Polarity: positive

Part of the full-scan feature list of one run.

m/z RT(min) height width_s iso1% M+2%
610.616 15.12 5.0e1 6 - -
579.559 15.12 4.3e1 5 - -
453.789 15.12 3.8e1 4 - -
545.484 15.12 3.7e1 6 - -
643.253 15.12 1.0e2 9 - -
438.392 15.12 8.3e1 10 - -
556.458 15.12 8.2e1 17 - -
746.558 15.12 6.4e1 6 59 -
165.990 15.12 6.1e1 18 - -
484.479 15.12 6.0e1 5 - -
245.882 15.12 5.7e1 11 - -
498.494 15.12 5.2e1 4 - -
286.907 15.12 3.8e1 7 - -
484.387 15.13 1.4e2 8 - -
677.189 15.13 1.3e2 6 - -
466.432 15.13 1.1e2 10 - -
335.277 15.13 7.2e1 28 - -
679.187 15.13 7.0e1 9 - -
481.452 15.13 6.6e1 10 - -
531.459 15.13 6.5e1 10 - -
598.487 15.13 6.2e1 4 - -
554.447 15.13 6.1e1 8 - -
495.460 15.13 6.1e1 3 - -
606.588 15.13 6.0e1 6 - -
602.560 15.13 5.3e1 4 59 -
796.517 15.13 4.4e1 6 - -
703.536 15.13 4.3e1 8 - -
156.993 15.13 4.2e1 11 - -
636.262 15.13 4.1e1 7 - -
496.474 15.14 1.3e2 4 - -
529.430 15.14 7.3e1 11 - -
453.411 15.14 5.6e1 21 - -
379.309 15.14 5.5e1 16 - -
533.479 15.14 5.4e1 5 - -
551.520 15.14 5.3e1 12 - -
676.188 15.14 5.2e1 6 - -
380.327 15.14 4.8e1 4 - -
426.404 15.14 4.2e1 11 - -
655.267 15.14 3.7e1 3 - -
637.268 15.15 6.6e1 12 - -
622.624 15.15 6.5e1 14 - -
653.265 15.15 6.2e1 3 - -
1243.539 15.15 5.3e1 8 - -
619.252 15.15 4.5e1 2 - -
659.235 15.15 4.2e1 3 - -
604.578 15.16 6.0e1 5 - -
537.509 15.16 5.5e1 11 - -
394.354 15.16 4.9e1 4 - -
636.634 15.16 4.5e1 5 - -
492.452 15.17 1.2e2 31 - -
149.951 15.17 5.4e1 16 - -
512.511 15.17 5.2e1 2 - -
513.412 15.17 4.7e1 8 - -
804.612 15.17 4.1e1 4 - -
442.440 15.17 3.9e1 8 - -
256.910 15.17 3.6e1 9 - -
585.495 15.17 3.6e1 3 - -
498.401 15.18 8.2e1 30 - -
530.463 15.18 7.5e1 21 - -
491.433 15.18 5.8e1 24 - -
422.369 15.18 5.6e1 8 - -
445.322 15.18 5.5e1 4 - -
436.381 15.18 5.0e1 3 - -
628.492 15.18 4.6e1 6 - -
111.279 15.18 4.5e1 27 - -
541.431 15.18 4.5e1 5 - -
442.432 15.18 4.0e1 4 - -
648.650 15.18 4.0e1 4 - -
614.485 15.18 1.1e2 7 - -
223.989 15.18 1.0e2 38 - -
284.908 15.18 9.3e1 7 - -
542.437 15.18 8.3e1 13 - -
507.469 15.18 7.8e1 17 - -
584.482 15.18 7.8e1 11 - -
476.420 15.18 7.7e1 6 - -
291.262 15.18 6.9e1 4 - -
475.404 15.18 5.6e1 11 - -
443.340 15.18 5.3e1 2 - -
146.983 15.18 5.3e1 17 - -
503.426 15.18 4.9e1 14 - -
286.903 15.18 4.7e1 8 - -
632.617 15.18 4.5e1 5 - -
567.556 15.18 4.2e1 4 - -
243.884 15.19 1.3e2 27 27 -
470.468 15.19 7.9e1 12 - -
485.379 15.19 5.4e1 5 - -
790.585 15.19 4.2e1 4 - -
447.357 15.19 4.2e1 5 - -
112.518 15.20 1.1e2 47 - -
526.430 15.20 1.1e2 21 - -
424.367 15.20 8.5e1 15 - -
396.335 15.20 7.5e1 15 - -
366.322 15.20 6.6e1 8 - -
554.440 15.20 5.6e1 7 - -
568.576 15.20 5.5e1 4 - -
547.500 15.20 5.5e1 12 - -
609.609 15.20 4.6e1 4 - -
114.016 15.20 3.7e1 40 - -
480.450 15.21 1.3e2 61 - -
115.966 15.21 9.4e1 41 - -
556.456 15.21 9.2e1 4 - -
566.559 15.21 8.6e1 24 - -
464.419 15.21 7.4e1 37 - -
565.547 15.21 4.5e1 4 - -
525.514 15.21 4.3e1 4 - -
461.378 15.21 3.8e1 4 - -
590.559 15.22 7.1e1 8 - -
498.497 15.22 6.3e1 7 - -
469.451 15.22 5.7e1 11 - -
588.550 15.22 5.3e1 6 - -
494.804 15.22 4.7e1 12 - -
702.538 15.23 8.7e1 25 - -
530.472 15.23 7.6e1 3 - -
462.396 15.23 6.6e1 26 - -
606.595 15.23 6.2e1 7 - -
423.351 15.23 6.1e1 4 - -
716.553 15.23 6.0e1 13 - -
489.409 15.23 5.5e1 3 - -
554.555 15.23 5.3e1 6 - -
245.881 15.23 5.3e1 7 - -
586.519 15.23 4.9e1 7 - -
391.289 15.23 4.7e1 5 - -
557.467 15.23 4.6e1 4 - -
760.576 15.23 4.4e1 6 - -
523.490 15.23 7.7e1 12 - -
516.452 15.23 6.6e1 19 - -
483.473 15.23 6.4e1 3 - -
527.425 15.23 6.0e1 5 - -
549.508 15.23 6.0e1 13 - -
513.425 15.23 5.6e1 6 - -
394.340 15.23 4.5e1 4 - -
437.380 15.23 4.3e1 4 - -
521.488 15.24 7.8e1 9 - -
383.217 15.24 5.9e1 15 - -
650.651 15.24 5.3e1 7 - -
624.633 15.24 5.0e1 5 - -
474.395 15.24 4.8e1 4 - -
443.333 15.24 4.7e1 5 - -
419.339 15.24 4.6e1 6 - -
514.418 15.24 3.9e1 7 - -
523.503 15.25 7.2e1 4 - -
408.360 15.25 6.1e1 15 - -
366.316 15.25 5.7e1 5 - -
475.401 15.25 5.6e1 5 - -
608.613 15.25 5.5e1 13 - -
553.550 15.25 5.2e1 12 - -
585.502 15.25 4.2e1 4 - -
556.467 15.26 8.1e1 3 - -
470.463 15.26 7.7e1 3 - -
604.574 15.26 7.2e1 7 - -
507.474 15.26 7.1e1 5 - -
245.879 15.26 6.8e1 4 - -
493.453 15.26 6.6e1 5 - -
439.387 15.26 4.6e1 3 - -
579.565 15.26 4.6e1 5 - -
411.349 15.26 4.4e1 3 - -
354.303 15.26 3.9e1 5 - -
641.294 15.26 3.8e1 8 - -
256.916 15.26 3.7e1 5 - -
468.451 15.27 9.8e1 4 - -
574.525 15.27 8.6e1 9 - -
668.279 15.27 8.4e1 8 - -
454.433 15.27 7.4e1 5 - -
558.497 15.27 7.3e1 4 - -
594.583 15.27 7.0e1 5 - -
476.409 15.27 7.0e1 3 - -
549.514 15.27 6.5e1 4 - -
499.409 15.27 6.1e1 5 - -
559.498 15.27 5.2e1 10 - -
488.409 15.27 4.9e1 8 - -
684.616 15.27 4.3e1 5 - -
426.397 15.27 4.1e1 3 - -
664.671 15.27 3.6e1 3 - -
533.481 15.28 7.8e1 17 - -
456.452 15.28 6.6e1 11 42 -
479.430 15.28 6.2e1 5 - -
636.643 15.28 5.1e1 6 - -
539.535 15.28 5.0e1 6 - -
491.439 15.28 5.0e1 5 - -
662.661 15.28 5.0e1 10 - -
313.905 15.28 4.7e1 16 - -
427.380 15.28 3.7e1 5 - -
584.476 15.29 9.3e1 7 - -
542.440 15.29 9.3e1 6 56 -
668.292 15.29 7.6e1 5 - -
468.377 15.29 7.0e1 5 - -
525.506 15.29 5.9e1 5 - -
671.292 15.29 5.8e1 8 - -
484.488 15.29 7.4e1 13 - -
519.465 15.29 7.2e1 9 - -
145.957 15.29 7.0e1 32 - -
526.538 15.29 6.5e1 8 44 -
380.333 15.29 6.2e1 9 - -
456.443 15.29 6.1e1 5 - -
596.608 15.29 5.7e1 5 - -
256.911 15.29 4.1e1 8 - -
670.621 15.29 3.7e1 5 - -
538.527 15.30 9.9e1 14 - -
565.545 15.30 6.3e1 6 - -
422.361 15.30 6.0e1 3 - -
